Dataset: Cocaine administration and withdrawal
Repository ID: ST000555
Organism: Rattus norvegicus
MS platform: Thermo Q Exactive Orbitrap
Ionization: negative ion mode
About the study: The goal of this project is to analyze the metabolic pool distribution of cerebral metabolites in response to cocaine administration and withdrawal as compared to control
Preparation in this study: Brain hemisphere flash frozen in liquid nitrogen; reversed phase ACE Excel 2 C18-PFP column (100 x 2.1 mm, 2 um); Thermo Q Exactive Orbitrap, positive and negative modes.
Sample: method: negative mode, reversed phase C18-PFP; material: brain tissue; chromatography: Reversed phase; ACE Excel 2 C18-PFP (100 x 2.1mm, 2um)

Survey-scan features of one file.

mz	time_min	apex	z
764.7	6.03	1.2e4	-
870.3	6.03	1.0e4	-
441.4	6.03	7.3e3	-
589.2	6.03	6.7e3	-
721.5	6.03	5.9e3	-
898.4	6.04	2.2e4	-
944.4	6.04	2.1e4	-
912.4	6.04	2.0e4	-
850.6	6.04	1.9e4	1
655.6	6.04	1.8e4	-
772.7	6.04	1.6e4	-
364.4	6.04	1.6e4	-
707.0	6.04	1.4e4	-
384.9	6.04	1.4e4	-
956.1	6.04	1.3e4	-
906.3	6.04	1.2e4	-
951.3	6.04	1.0e4	-
685.4	6.04	9.9e3	-
827.0	6.04	9.3e3	-
936.4	6.04	8.4e3	-
838.1	6.04	8.1e3	-
752.5	6.04	7.2e3	-
383.3	6.04	6.0e3	-
918.7	6.05	1.5e4	-
916.9	6.05	1.4e4	-
830.6	6.05	1.3e4	-
386.2	6.05	1.2e4	-
834.5	6.05	1.1e4	-
312.4	6.05	1.0e4	-
934.5	6.05	9.9e3	-
922.5	6.05	9.5e3	-
302.2	6.05	9.0e3	-
911.2	6.05	8.5e3	-
681.4	6.05	7.6e3	-
183.1	6.05	7.5e3	-
806.3	6.05	7.1e3	-
828.5	6.05	6.2e3	-
724.9	6.05	5.7e3	-
326.4	6.05	3.0e4	-
609.1	6.05	2.4e4	-
